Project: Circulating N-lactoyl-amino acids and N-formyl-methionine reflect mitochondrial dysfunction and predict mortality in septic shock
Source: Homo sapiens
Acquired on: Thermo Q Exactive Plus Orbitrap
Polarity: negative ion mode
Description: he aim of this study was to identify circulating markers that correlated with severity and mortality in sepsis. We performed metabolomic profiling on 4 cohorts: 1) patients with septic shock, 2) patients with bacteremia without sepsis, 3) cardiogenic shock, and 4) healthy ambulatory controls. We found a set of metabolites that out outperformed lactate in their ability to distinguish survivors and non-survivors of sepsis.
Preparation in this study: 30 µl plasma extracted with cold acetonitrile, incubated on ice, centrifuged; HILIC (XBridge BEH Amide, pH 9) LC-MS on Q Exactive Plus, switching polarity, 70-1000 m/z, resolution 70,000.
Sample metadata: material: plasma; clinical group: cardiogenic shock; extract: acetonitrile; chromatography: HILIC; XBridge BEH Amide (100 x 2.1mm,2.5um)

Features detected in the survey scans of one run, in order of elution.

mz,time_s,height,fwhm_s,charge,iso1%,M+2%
309.114,87,6.5e5,8,-,-,-
172.991,87,5.2e5,5,-,-,-
583.257,87,4.5e5,5,-,-,-
166.051,87,3.3e5,5,-,-,-
146.061,87,3.3e5,6,-,-,-
271.228,87,3.2e5,7,-,-,-
332.994,87,2.8e5,4,-,-,-
295.228,87,2.8e5,5,-,-,-
218.997,87,2.2e5,12,-,-,-
126.910,87,2.0e5,5,-,-,-
326.112,87,1.6e5,5,-,-,-
130.066,87,1.4e5,7,-,-,-
96.960,87,1.4e5,4,-,-,-
118.030,87,1.1e5,7,-,-,-
386.173,87,8.8e4,7,-,-,-
220.887,87,7.6e4,5,-,-,-
242.986,87,5.4e4,20,-,-,-
291.125,89,7.4e5,5,2,32,-
232.059,89,5.7e5,6,2,20,-
195.139,89,4.9e5,6,-,-,-
197.155,89,4.2e5,5,-,-,-
79.957,89,4.2e5,7,-,-,-
178.992,89,3.3e5,7,-,-,-
246.992,89,3.1e5,5,-,-,-
173.987,89,2.9e5,6,-,-,-
155.062,89,2.8e5,6,-,-,-
226.068,89,2.7e5,6,2,34,-
107.038,89,2.7e5,5,-,-,-
480.279,89,2.5e5,6,1,30,-
419.208,89,2.4e5,5,-,-,-
185.155,89,2.2e5,6,-,-,-
242.013,89,2.0e5,6,-,-,-
311.223,89,1.9e5,6,-,-,-
136.041,89,1.6e5,21,-,-,-
283.155,89,1.5e5,5,-,-,-
108.046,89,1.5e5,9,-,-,-
206.997,89,1.4e5,5,-,-,-
593.480,89,1.3e5,9,-,-,-
313.120,89,1.3e5,14,-,-,-
359.114,89,1.2e5,9,-,-,-
158.068,89,1.2e5,8,-,-,-
497.219,89,1.1e5,7,-,-,-
371.260,89,9.7e4,8,-,-,-
116.035,89,4.2e4,8,-,-,-
369.115,90,7.9e5,7,1,21,-
87.045,90,5.5e5,21,-,-,-
142.051,90,4.7e5,8,-,-,-
892.608,90,4.3e5,6,1,65,26
331.123,90,4.0e5,7,1,20,-
212.075,90,3.5e5,111,-,-,-
852.613,90,3.5e5,6,1,55,-
312.823,90,2.5e5,107,-,-,-
376.098,90,2.5e5,8,-,-,-
824.584,90,2.3e5,5,1,83,-
172.143,90,2.2e5,8,-,-,-
368.119,90,1.9e5,7,-,-,-
850.598,90,1.8e5,5,-,-,-
147.020,90,1.4e5,6,-,-,-
890.592,90,1.3e5,6,-,-,-
156.013,90,1.3e5,59,-,-,-
136.017,90,1.1e5,8,-,-,-
149.133,90,8.3e4,7,-,-,-
176.072,90,6.9e4,12,-,-,-
878.628,90,6.5e4,6,-,-,-
281.176,90,6.3e4,6,-,-,-
432.320,90,5.8e4,12,-,-,-
127.040,90,5.3e4,7,-,-,-
236.106,91,5.5e5,6,1,12,-
181.992,91,5.0e5,7,-,-,-
183.139,91,4.9e5,7,-,-,-
192.981,91,4.8e5,9,-,-,-
838.561,91,4.5e5,6,1,57,-
200.039,91,3.2e5,7,-,-,-
109.041,91,3.1e5,7,-,-,-
331.192,91,3.0e5,6,-,-,-
221.155,91,2.9e5,7,-,-,-
106.041,91,2.6e5,7,-,-,-
826.599,91,2.3e5,6,-,-,-
245.093,91,2.0e5,6,-,-,-
847.561,91,2.0e5,6,1,45,-
404.208,91,1.7e5,6,-,-,-
851.596,91,1.7e5,8,-,-,-
237.186,91,1.3e5,8,-,-,-
122.025,91,1.2e5,54,-,-,-
849.577,91,1.2e5,6,-,-,-
329.153,91,1.2e5,5,-,-,-
219.028,91,9.6e4,6,-,-,-
90.010,91,7.5e4,15,-,-,-
93.512,91,7.2e4,5,-,-,-
267.091,91,5.7e4,15,-,-,-
107.025,91,5.0e4,9,-,-,-
557.246,92,4.9e5,6,1,32,-
173.072,92,4.5e5,9,-,-,-
823.561,92,4.3e5,7,-,-,-
180.067,92,4.1e5,7,-,-,-
499.234,92,4.0e5,6,-,-,-
746.514,92,3.8e5,5,1,50,-
431.208,92,3.6e5,5,-,-,-
573.241,92,3.3e5,6,1,31,-
748.529,92,3.1e5,6,1,38,-
445.333,92,2.9e5,8,1,34,-
827.597,92,2.2e5,7,1,47,-
414.302,92,2.1e5,6,1,30,-
790.535,92,2.1e5,5,-,-,-
191.108,92,2.0e5,10,-,-,-
774.545,92,1.8e5,6,1,45,-
309.171,92,1.6e5,7,-,-,-
239.166,92,1.3e5,10,-,-,-
93.401,92,1.3e5,5,-,-,-
220.147,92,1.2e5,6,-,-,-
241.181,92,1.2e5,9,-,-,-
209.119,92,1.2e5,12,-,-,-
165.043,92,1.1e5,6,-,-,-
772.530,92,9.4e4,5,1,75,-
320.086,92,9.1e4,5,-,-,-
831.595,92,6.1e4,5,-,-,-
433.296,92,5.9e4,7,-,-,-
298.120,92,5.3e4,12,-,-,-
132.020,92,4.8e4,5,-,-,-
233.155,92,4.5e4,43,-,-,-
799.561,93,7.7e5,7,1,51,-
155.071,93,7.4e5,7,-,-,-
762.509,93,6.8e5,5,1,59,-
766.540,93,5.3e5,6,1,38,14
738.509,93,4.1e5,6,1,50,-
750.545,93,4.1e5,6,1,42,-
149.048,93,3.7e5,6,-,-,-
135.056,93,3.6e5,10,-,-,-
722.514,93,3.4e5,6,1,39,29
151.053,93,3.2e5,6,-,-,-
191.002,93,2.6e5,8,-,-,-
90.734,93,2.5e5,5,-,-,-
801.576,93,2.4e5,8,-,-,-
162.056,93,2.0e5,6,-,-,-
814.561,93,1.6e5,7,1,68,-
284.224,93,1.5e5,5,-,-,-
147.118,93,1.5e5,5,-,-,-
225.113,93,1.5e5,7,-,-,-
134.025,93,1.2e5,7,-,-,-
178.051,93,8.5e4,12,-,-,-
181.124,93,7.0e4,6,-,-,-
195.066,93,6.7e4,5,-,-,-
259.146,93,5.1e4,12,-,-,-
279.614,94,7.1e5,6,2,28,-
429.301,94,5.1e5,6,-,-,-
412.286,94,3.9e5,6,-,-,-
479.211,94,2.2e5,6,1,27,-
742.541,94,2.1e5,6,1,43,-
180.103,94,2.1e5,6,-,-,-
225.125,94,1.4e5,6,-,-,-
425.256,94,1.1e5,6,-,-,-
171.012,94,1.1e5,6,-,-,-
342.265,94,1.1e5,5,-,-,-
375.292,94,1.0e5,5,-,-,-
111.045,94,3.8e4,19,-,-,-
156.067,95,5.4e5,5,-,-,-
387.185,95,3.9e5,7,-,-,-
194.046,95,3.2e5,6,-,-,-
455.248,95,3.2e5,6,1,31,-
155.108,95,3.1e5,6,-,-,-
714.509,95,3.0e5,6,-,-,-
108.022,95,2.3e5,5,-,-,-
215.165,95,2.3e5,7,-,-,-
445.190,95,1.5e5,8,-,-,-
152.012,95,1.2e5,4,-,-,-
790.564,95,1.1e5,6,-,-,-
792.576,95,1.1e5,6,-,-,-
243.197,95,1.1e5,10,-,-,-
247.073,95,9.9e4,5,-,-,-
211.025,95,9.7e4,8,-,-,-
123.045,95,6.8e4,13,-,-,-
281.960,95,6.7e4,5,-,-,-
359.081,95,5.3e4,5,-,-,-
885.550,97,7.6e5,5,1,54,19
101.025,97,6.8e5,6,-,-,-
199.098,97,6.2e5,5,-,-,-
509.289,97,4.5e5,4,-,-,-
213.150,97,3.8e5,5,-,-,-
221.082,97,3.2e5,5,-,-,-
189.096,97,3.1e5,5,-,-,-
121.102,97,3.1e5,5,-,-,-
84.951,97,3.1e5,6,-,-,-
163.076,97,2.8e5,8,-,-,-
507.273,97,2.7e5,4,-,-,-
431.317,97,1.7e5,6,-,-,-
861.551,97,1.7e5,5,-,-,-
253.145,97,1.6e5,5,-,-,-
91.056,97,1.5e5,4,-,-,-
203.997,97,1.3e5,6,-,-,-
483.273,97,1.3e5,4,-,-,-
224.971,97,1.3e5,8,-,-,-
281.620,97,1.2e5,5,-,-,-
201.114,97,1.1e5,7,-,-,-
181.087,97,1.1e5,6,-,-,-
562.252,97,9.5e4,6,-,-,-
315.254,97,9.2e4,5,-,-,-
124.992,97,9.2e4,5,-,-,-
287.223,97,8.9e4,9,-,-,-
537.416,97,8.9e4,5,-,-,-
127.051,97,8.7e4,11,-,-,-
